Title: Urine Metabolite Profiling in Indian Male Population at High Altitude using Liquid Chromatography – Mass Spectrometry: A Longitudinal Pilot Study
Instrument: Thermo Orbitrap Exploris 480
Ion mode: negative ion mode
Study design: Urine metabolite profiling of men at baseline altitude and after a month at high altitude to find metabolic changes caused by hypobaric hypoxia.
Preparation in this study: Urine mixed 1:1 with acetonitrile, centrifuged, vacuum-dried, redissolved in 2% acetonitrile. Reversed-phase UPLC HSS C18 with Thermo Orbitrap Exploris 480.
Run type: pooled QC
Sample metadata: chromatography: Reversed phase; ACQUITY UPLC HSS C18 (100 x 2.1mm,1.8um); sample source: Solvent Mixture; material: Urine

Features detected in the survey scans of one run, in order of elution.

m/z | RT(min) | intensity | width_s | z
317.113 | 6.64 | 6.5e6 | 5 | -
229.144 | 6.64 | 6.4e6 | 4 | -
496.181 | 6.64 | 5.4e6 | 5 | -
413.144 | 6.64 | 5.1e6 | 4 | -
281.138 | 6.64 | 5.0e6 | 10 | -
344.170 | 6.64 | 4.3e6 | 4 | -
299.113 | 6.64 | 4.1e6 | 5 | -
239.092 | 6.64 | 4.0e6 | 13 | -
407.137 | 6.64 | 3.7e6 | 6 | -
903.347 | 6.64 | 3.4e6 | 4 | -
360.147 | 6.64 | 3.3e6 | 6 | -
376.179 | 6.64 | 3.2e6 | 6 | -
891.347 | 6.64 | 3.0e6 | 9 | -
889.368 | 6.64 | 3.0e6 | 7 | -
409.170 | 6.64 | 2.9e6 | 5 | -
235.100 | 6.64 | 2.8e6 | 7 | -
151.076 | 6.64 | 1.8e6 | 9 | -
289.165 | 6.66 | 1.4e7 | 5 | -
705.205 | 6.66 | 9.9e6 | 4 | -
331.139 | 6.66 | 5.4e6 | 6 | -
371.170 | 6.66 | 3.0e6 | 23 | -
184.097 | 6.66 | 2.6e6 | 5 | -
331.085 | 6.66 | 2.2e6 | 4 | -
619.204 | 6.66 | 1.9e6 | 7 | -
331.175 | 6.66 | 1.8e6 | 7 | -
325.092 | 6.67 | 1.4e7 | 5 | -
519.185 | 6.67 | 1.4e7 | 4 | -
121.029 | 6.67 | 1.1e7 | 5 | -
165.091 | 6.67 | 8.6e6 | 5 | -
695.257 | 6.67 | 6.1e6 | 4 | -
491.211 | 6.67 | 5.4e6 | 6 | -
389.217 | 6.67 | 3.9e6 | 6 | -
217.144 | 6.67 | 3.7e6 | 10 | -
397.149 | 6.67 | 3.7e6 | 18 | -
607.204 | 6.67 | 3.6e6 | 4 | -
677.246 | 6.67 | 3.6e6 | 5 | -
246.047 | 6.67 | 3.0e6 | 6 | -
345.100 | 6.67 | 2.6e6 | 11 | -
553.100 | 6.67 | 2.2e6 | 5 | -
631.204 | 6.67 | 2.2e6 | 5 | -
360.173 | 6.67 | 1.8e6 | 18 | -
287.149 | 6.69 | 1.4e7 | 5 | 1
349.185 | 6.69 | 1.3e7 | 12 | 1
510.196 | 6.69 | 1.3e7 | 4 | -
397.112 | 6.69 | 1.2e7 | 12 | 1
142.066 | 6.69 | 1.1e7 | 4 | -
168.045 | 6.69 | 1.0e7 | 4 | -
289.074 | 6.69 | 6.1e6 | 4 | -
591.210 | 6.69 | 5.4e6 | 4 | -
189.113 | 6.69 | 5.0e6 | 7 | -
685.215 | 6.69 | 4.1e6 | 5 | -
311.149 | 6.69 | 3.3e6 | 4 | -
771.306 | 6.69 | 3.3e6 | 18 | -
303.053 | 6.69 | 2.8e6 | 9 | -
199.087 | 6.69 | 2.5e6 | 5 | -
367.139 | 6.69 | 2.5e6 | 6 | -
280.118 | 6.69 | 2.4e6 | 6 | -
869.341 | 6.69 | 2.1e6 | 4 | -
521.258 | 6.69 | 1.9e6 | 13 | -
621.220 | 6.69 | 1.7e6 | 5 | -
549.196 | 6.71 | 1.4e7 | 4 | -
160.076 | 6.71 | 9.8e6 | 4 | -
315.098 | 6.71 | 9.3e6 | 3 | -
248.989 | 6.71 | 4.6e6 | 6 | -
311.112 | 6.71 | 4.4e6 | 6 | -
323.058 | 6.71 | 4.2e6 | 7 | -
271.118 | 6.71 | 3.9e6 | 9 | -
789.352 | 6.71 | 3.2e6 | 10 | -
259.064 | 6.71 | 2.8e6 | 8 | -
871.357 | 6.71 | 2.8e6 | 4 | -
275.022 | 6.71 | 2.6e6 | 5 | -
727.243 | 6.71 | 2.4e6 | 12 | -
305.033 | 6.71 | 2.3e6 | 4 | -
815.332 | 6.71 | 2.2e6 | 13 | -
546.289 | 6.71 | 2.0e6 | 5 | -
473.165 | 6.71 | 1.9e6 | 8 | -
505.227 | 6.71 | 1.9e6 | 18 | -
827.331 | 6.71 | 1.7e6 | 9 | -
406.152 | 6.71 | 1.6e6 | 6 | -
813.316 | 6.71 | 1.6e6 | 12 | -
273.043 | 6.73 | 1.4e7 | 6 | 1
540.210 | 6.73 | 1.4e7 | 5 | -
327.107 | 6.73 | 1.2e7 | 4 | -
845.342 | 6.73 | 8.0e6 | 5 | 1
367.211 | 6.73 | 7.6e6 | 4 | -
785.321 | 6.73 | 7.5e6 | 4 | -
805.311 | 6.73 | 4.4e6 | 6 | -
299.149 | 6.73 | 3.4e6 | 5 | -
831.327 | 6.73 | 3.3e6 | 6 | -
285.170 | 6.73 | 2.9e6 | 9 | -
445.076 | 6.73 | 2.9e6 | 4 | -
517.227 | 6.73 | 2.6e6 | 9 | -
825.316 | 6.73 | 2.3e6 | 7 | -
547.274 | 6.73 | 2.0e6 | 9 | -
301.128 | 6.73 | 1.9e6 | 19 | -
251.128 | 6.73 | 1.6e6 | 24 | -
385.185 | 6.74 | 1.3e7 | 7 | 1
491.191 | 6.74 | 1.3e7 | 5 | 1
640.332 | 6.74 | 1.3e7 | 4 | -
751.337 | 6.74 | 7.1e6 | 4 | -
691.316 | 6.74 | 6.8e6 | 7 | -
481.242 | 6.74 | 6.2e6 | 7 | -
257.102 | 6.74 | 5.9e6 | 5 | -
837.373 | 6.74 | 5.1e6 | 4 | -
813.365 | 6.74 | 4.9e6 | 3 | -
353.086 | 6.74 | 4.8e6 | 4 | -
527.211 | 6.74 | 4.4e6 | 5 | -
593.189 | 6.74 | 4.1e6 | 4 | -
493.227 | 6.74 | 4.1e6 | 8 | -
851.389 | 6.74 | 4.0e6 | 5 | -
791.332 | 6.74 | 3.8e6 | 5 | -
791.368 | 6.74 | 3.6e6 | 5 | -
731.311 | 6.74 | 3.1e6 | 5 | -
393.064 | 6.74 | 3.1e6 | 5 | -
833.379 | 6.74 | 3.0e6 | 7 | -
799.300 | 6.74 | 2.9e6 | 13 | -
843.326 | 6.74 | 2.6e6 | 17 | -
218.978 | 6.74 | 2.4e6 | 5 | -
627.137 | 6.74 | 1.9e6 | 11 | -
833.341 | 6.74 | 1.8e6 | 13 | -
425.126 | 6.76 | 1.3e7 | 5 | -
206.952 | 6.76 | 7.7e6 | 4 | -
859.321 | 6.76 | 6.5e6 | 4 | -
386.152 | 6.76 | 6.4e6 | 8 | -
572.251 | 6.76 | 5.8e6 | 4 | -
226.017 | 6.76 | 5.8e6 | 4 | -
528.189 | 6.76 | 5.4e6 | 4 | -
447.092 | 6.76 | 4.5e6 | 6 | -
707.311 | 6.76 | 4.3e6 | 3 | -
441.139 | 6.76 | 3.1e6 | 5 | -
359.043 | 6.76 | 2.9e6 | 4 | -
222.973 | 6.76 | 2.8e6 | 11 | -
364.102 | 6.78 | 1.4e7 | 5 | -
723.295 | 6.78 | 1.2e7 | 4 | -
407.064 | 6.78 | 1.2e7 | 5 | -
475.217 | 6.78 | 1.1e7 | 6 | 1
276.087 | 6.78 | 1.0e7 | 3 | -
270.147 | 6.78 | 9.3e6 | 5 | -
446.210 | 6.78 | 8.7e6 | 5 | -
226.388 | 6.78 | 8.1e6 | 9 | -
629.291 | 6.78 | 7.3e6 | 4 | -
751.399 | 6.78 | 7.1e6 | 4 | -
461.201 | 6.78 | 6.9e6 | 20 | 1
429.048 | 6.78 | 6.9e6 | 9 | -
427.123 | 6.78 | 6.8e6 | 4 | -
515.204 | 6.78 | 6.4e6 | 4 | -
473.201 | 6.78 | 6.2e6 | 19 | 1
225.160 | 6.78 | 6.0e6 | 3 | -
653.326 | 6.78 | 5.1e6 | 4 | -
643.306 | 6.78 | 5.0e6 | 4 | -
316.121 | 6.78 | 4.7e6 | 4 | -
253.034 | 6.78 | 4.0e6 | 4 | -
305.126 | 6.78 | 3.6e6 | 4 | -
479.248 | 6.78 | 3.0e6 | 5 | -
322.132 | 6.78 | 2.9e6 | 13 | -
545.258 | 6.78 | 2.8e6 | 9 | -
574.194 | 6.78 | 2.6e6 | 4 | -
346.132 | 6.78 | 2.1e6 | 5 | -
445.197 | 6.78 | 2.1e6 | 10 | -
211.006 | 6.78 | 2.0e6 | 4 | -
697.353 | 6.79 | 1.5e7 | 4 | 1
251.139 | 6.79 | 7.4e6 | 4 | -
137.024 | 6.79 | 6.9e6 | 4 | -
713.348 | 6.79 | 6.7e6 | 4 | -
701.348 | 6.79 | 5.9e6 | 4 | -
531.279 | 6.79 | 5.8e6 | 5 | -
490.227 | 6.79 | 5.8e6 | 4 | -
306.137 | 6.79 | 5.7e6 | 4 | -
489.232 | 6.79 | 5.4e6 | 5 | -
145.061 | 6.79 | 5.3e6 | 4 | -
631.342 | 6.79 | 5.2e6 | 4 | -
657.359 | 6.79 | 5.1e6 | 4 | -
393.238 | 6.79 | 5.0e6 | 5 | -
553.137 | 6.79 | 4.5e6 | 8 | -
645.322 | 6.79 | 4.5e6 | 4 | -
435.222 | 6.79 | 3.6e6 | 6 | -
341.123 | 6.79 | 3.4e6 | 8 | -
411.128 | 6.79 | 2.8e6 | 6 | -
773.357 | 6.79 | 2.0e6 | 7 | -
223.060 | 6.81 | 1.1e7 | 4 | -
457.170 | 6.81 | 7.1e6 | 6 | -
387.074 | 6.81 | 5.5e6 | 5 | -
463.217 | 6.81 | 5.3e6 | 8 | -
595.249 | 6.81 | 4.7e6 | 7 | -
369.227 | 6.81 | 3.6e6 | 4 | -
374.145 | 6.81 | 3.1e6 | 6 | -
315.107 | 6.81 | 2.5e6 | 9 | -
232.994 | 6.81 | 2.4e6 | 4 | -
553.321 | 6.81 | 1.8e6 | 4 | -
487.180 | 6.81 | 1.6e6 | 16 | -
203.128 | 6.83 | 1.4e7 | 4 | -
279.134 | 6.83 | 1.2e7 | 3 | -
153.092 | 6.83 | 1.1e7 | 5 | -
281.069 | 6.83 | 6.2e6 | 4 | -
507.189 | 6.83 | 5.9e6 | 6 | 1
811.421 | 6.83 | 5.1e6 | 4 | 1
411.110 | 6.83 | 4.7e6 | 6 | -
231.123 | 6.83 | 4.7e6 | 6 | -
825.336 | 6.83 | 4.7e6 | 4 | 1
817.347 | 6.83 | 4.4e6 | 8 | -
449.237 | 6.83 | 4.3e6 | 7 | -
469.170 | 6.83 | 3.0e6 | 7 | -
357.136 | 6.83 | 2.6e6 | 6 | -
323.112 | 6.83 | 2.3e6 | 4 | -
549.290 | 6.83 | 2.1e6 | 6 | -
331.085 | 6.83 | 1.9e6 | 6 | -
229.017 | 6.84 | 1.0e7 | 6 | -
370.131 | 6.84 | 7.9e6 | 5 | -
827.331 | 6.84 | 7.0e6 | 5 | 1
179.071 | 6.84 | 6.9e6 | 5 | -
386.126 | 6.84 | 6.6e6 | 6 | -
295.129 | 6.84 | 5.9e6 | 4 | -
871.358 | 6.84 | 5.2e6 | 5 | 1
259.118 | 6.84 | 4.4e6 | 10 | -
247.027 | 6.84 | 4.3e6 | 5 | -
825.314 | 6.84 | 4.1e6 | 4 | -
360.158 | 6.84 | 3.9e6 | 4 | -
381.100 | 6.84 | 3.7e6 | 4 | -
442.178 | 6.84 | 3.5e6 | 17 | -
883.358 | 6.84 | 3.2e6 | 7 | -
458.210 | 6.84 | 2.2e6 | 5 | -
407.227 | 6.84 | 2.0e6 | 8 | -
786.324 | 6.84 | 2.0e6 | 6 | -
301.165 | 6.84 | 1.6e6 | 6 | -
368.170 | 6.84 | 1.6e6 | 7 | -
396.111 | 6.86 | 7.2e6 | 5 | -
194.045 | 6.86 | 6.5e6 | 5 | -
343.084 | 6.86 | 4.7e6 | 8 | -
228.123 | 6.86 | 4.5e6 | 4 | -
489.196 | 6.86 | 4.1e6 | 9 | -
450.175 | 6.86 | 3.6e6 | 4 | -
765.259 | 6.86 | 3.5e6 | 4 | -
419.227 | 6.86 | 2.9e6 | 6 | -
823.300 | 6.86 | 2.8e6 | 4 | -
787.336 | 6.86 | 2.7e6 | 17 | -
929.435 | 6.86 | 2.6e6 | 8 | -
801.316 | 6.86 | 2.4e6 | 16 | -
871.394 | 6.86 | 2.4e6 | 5 | -
421.206 | 6.86 | 2.3e6 | 14 | -
528.116 | 6.86 | 2.1e6 | 5 | -
428.173 | 6.86 | 2.1e6 | 7 | -
887.388 | 6.86 | 2.0e6 | 5 | -
205.090 | 6.86 | 1.6e6 | 7 | -
259.064 | 6.86 | 1.6e6 | 9 | -
206.081 | 6.88 | 1.3e7 | 4 | -
363.201 | 6.88 | 1.3e7 | 12 | 1
347.170 | 6.88 | 9.5e6 | 6 | -
459.186 | 6.88 | 9.3e6 | 6 | -
373.185 | 6.88 | 8.8e6 | 34 | -
391.159 | 6.88 | 8.5e6 | 6 | -
290.999 | 6.88 | 8.4e6 | 5 | -
532.184 | 6.88 | 7.6e6 | 4 | -
261.043 | 6.88 | 6.3e6 | 5 | -
320.153 | 6.88 | 6.1e6 | 5 | -
349.058 | 6.88 | 5.5e6 | 7 | -
441.121 | 6.88 | 4.5e6 | 4 | -
309.100 | 6.88 | 4.5e6 | 5 | -
885.374 | 6.88 | 3.7e6 | 7 | -
261.006 | 6.88 | 3.3e6 | 4 | -
547.274 | 6.88 | 2.9e6 | 7 | -
420.168 | 6.88 | 2.6e6 | 5 | -
471.186 | 6.88 | 2.5e6 | 21 | -
224.061 | 6.88 | 2.2e6 | 14 | -
375.201 | 6.89 | 1.1e7 | 17 | 1
197.807 | 6.89 | 9.0e6 | 8 | -
543.280 | 6.89 | 6.3e6 | 4 | -
195.810 | 6.89 | 6.2e6 | 11 | -
149.060 | 6.89 | 6.0e6 | 5 | -
419.191 | 6.89 | 5.4e6 | 5 | -
225.112 | 6.89 | 5.3e6 | 10 | -
289.074 | 6.89 | 3.9e6 | 7 | -
511.216 | 6.89 | 3.8e6 | 3 | -
443.173 | 6.89 | 3.7e6 | 14 | -
448.225 | 6.89 | 2.7e6 | 13 | -
773.321 | 6.89 | 2.0e6 | 13 | -
317.069 | 6.91 | 8.8e6 | 5 | -
295.118 | 6.91 | 8.2e6 | 5 | -
429.194 | 6.91 | 7.9e6 | 5 | -
229.035 | 6.91 | 7.3e6 | 23 | 2
291.090 | 6.91 | 7.0e6 | 5 | -
231.032 | 6.91 | 5.6e6 | 5 | -
537.232 | 6.91 | 5.2e6 | 4 | -
701.264 | 6.91 | 4.9e6 | 5 | -
352.175 | 6.91 | 3.5e6 | 3 | -
281.150 | 6.91 | 3.5e6 | 6 | -
413.144 | 6.91 | 3.4e6 | 10 | -
519.243 | 6.91 | 2.7e6 | 14 | -
242.996 | 6.91 | 2.5e6 | 4 | -
388.204 | 6.91 | 2.0e6 | 30 | -
262.111 | 6.91 | 1.6e6 | 8 | -
198.113 | 6.93 | 1.1e7 | 4 | -
423.110 | 6.93 | 9.2e6 | 5 | 1
398.126 | 6.93 | 8.6e6 | 4 | -
357.190 | 6.93 | 6.2e6 | 7 | -
881.378 | 6.93 | 6.0e6 | 5 | -
767.311 | 6.93 | 5.8e6 | 7 | -
388.142 | 6.93 | 4.7e6 | 5 | -
303.144 | 6.93 | 4.5e6 | 11 | -
368.116 | 6.93 | 4.3e6 | 6 | -
435.186 | 6.93 | 4.2e6 | 6 | -
250.057 | 6.93 | 4.0e6 | 4 | -
293.106 | 6.93 | 3.3e6 | 7 | -
377.144 | 6.93 | 3.2e6 | 4 | -
927.419 | 6.93 | 3.0e6 | 15 | -
368.079 | 6.93 | 2.9e6 | 4 | -
137.024 | 6.93 | 2.9e6 | 5 | -
769.327 | 6.93 | 2.3e6 | 6 | -
272.149 | 6.93 | 1.9e6 | 5 | -
285.133 | 6.94 | 1.0e7 | 12 | -
203.128 | 6.94 | 9.6e6 | 9 | -
297.097 | 6.94 | 8.3e6 | 3 | -
371.133 | 6.94 | 8.0e6 | 5 | -
741.258 | 6.94 | 6.8e6 | 5 | -
162.022 | 6.94 | 6.8e6 | 7 | -
414.121 | 6.94 | 4.8e6 | 4 | -
571.147 | 6.94 | 4.7e6 | 7 | -
364.048 | 6.94 | 3.7e6 | 4 | -
548.305 | 6.94 | 3.4e6 | 10 | -
527.284 | 6.94 | 2.9e6 | 6 | -
971.445 | 6.94 | 2.5e6 | 6 | -
303.217 | 6.94 | 2.5e6 | 7 | -
585.163 | 6.94 | 1.9e6 | 8 | -
335.170 | 6.94 | 1.9e6 | 14 | -
447.222 | 6.96 | 9.8e6 | 10 | -
813.352 | 6.96 | 8.5e6 | 5 | -
287.058 | 6.96 | 7.3e6 | 9 | -
309.039 | 6.96 | 5.7e6 | 4 | -
349.149 | 6.96 | 5.1e6 | 5 | -
381.136 | 6.96 | 4.5e6 | 4 | -
293.102 | 6.96 | 4.4e6 | 4 | -
831.361 | 6.96 | 4.4e6 | 5 | -
404.163 | 6.96 | 4.2e6 | 12 | -
943.414 | 6.96 | 4.0e6 | 6 | -
469.217 | 6.96 | 3.7e6 | 4 | -
582.199 | 6.96 | 3.5e6 | 6 | -
969.466 | 6.96 | 3.5e6 | 10 | 1
787.300 | 6.96 | 3.4e6 | 10 | -
685.269 | 6.96 | 2.9e6 | 4 | -
863.388 | 6.96 | 1.9e6 | 6 | -
833.342 | 6.96 | 1.8e6 | 9 | -
585.253 | 6.96 | 1.7e6 | 4 | -
867.362 | 6.98 | 1.1e7 | 4 | -
462.175 | 6.98 | 8.5e6 | 5 | -
503.248 | 6.98 | 7.7e6 | 23 | -
841.310 | 6.98 | 7.4e6 | 4 | -
163.076 | 6.98 | 5.6e6 | 8 | -
263.973 | 6.98 | 4.5e6 | 5 | -
815.368 | 6.98 | 3.9e6 | 10 | 1
370.186 | 6.98 | 3.1e6 | 4 | -
409.095 | 6.98 | 2.8e6 | 11 | -
789.353 | 6.98 | 2.4e6 | 10 | -
777.352 | 6.98 | 2.3e6 | 23 | -
789.316 | 6.98 | 2.0e6 | 13 | -
290.106 | 6.98 | 1.9e6 | 8 | -
309.097 | 6.99 | 6.6e6 | 6 | -
483.258 | 6.99 | 6.4e6 | 6 | -
355.139 | 6.99 | 6.0e6 | 7 | -
535.310 | 6.99 | 4.0e6 | 6 | -
346.132 | 6.99 | 3.4e6 | 6 | -
315.144 | 6.99 | 2.9e6 | 16 | -
485.147 | 6.99 | 2.9e6 | 5 | -
309.133 | 6.99 | 2.7e6 | 5 | -
421.126 | 6.99 | 2.6e6 | 4 | -
279.123 | 6.99 | 2.3e6 | 6 | -
221.081 | 6.99 | 1.9e6 | 7 | -
426.147 | 6.99 | 1.8e6 | 5 | -
525.269 | 7.01 | 1.3e7 | 4 | 1
521.258 | 7.01 | 4.5e6 | 5 | -
568.241 | 7.01 | 4.3e6 | 6 | -
338.069 | 7.01 | 3.6e6 | 5 | -
354.191 | 7.01 | 2.4e6 | 9 | -
734.373 | 7.01 | 2.2e6 | 6 | -
397.185 | 7.01 | 2.2e6 | 27 | -
387.237 | 7.01 | 2.2e6 | 36 | -
975.476 | 7.03 | 1.0e7 | 3 | -
281.102 | 7.03 | 1.0e7 | 5 | -
509.274 | 7.03 | 7.1e6 | 4 | -
327.090 | 7.03 | 5.8e6 | 5 | -
355.102 | 7.03 | 5.4e6 | 4 | -
284.149 | 7.03 | 4.4e6 | 11 | -
873.373 | 7.03 | 4.2e6 | 4 | -
318.137 | 7.03 | 4.1e6 | 8 | -
865.404 | 7.03 | 3.4e6 | 6 | -
193.050 | 7.03 | 2.7e6 | 7 | -
271.064 | 7.03 | 2.7e6 | 6 | -
185.118 | 7.03 | 2.6e6 | 22 | -
823.394 | 7.03 | 2.3e6 | 4 | -
757.289 | 7.03 | 2.3e6 | 4 | -
959.482 | 7.03 | 2.0e6 | 4 | -
357.154 | 7.04 | 9.0e6 | 5 | -
325.128 | 7.04 | 9.0e6 | 9 | 1
857.378 | 7.04 | 8.5e6 | 4 | -
459.149 | 7.04 | 7.1e6 | 5 | -
409.149 | 7.04 | 6.7e6 | 7 | -
859.394 | 7.04 | 6.6e6 | 8 | -
395.116 | 7.04 | 5.9e6 | 5 | -
861.410 | 7.04 | 5.4e6 | 6 | -
345.064 | 7.04 | 3.8e6 | 4 | -
745.327 | 7.04 | 3.8e6 | 6 | -
387.183 | 7.04 | 3.4e6 | 8 | -
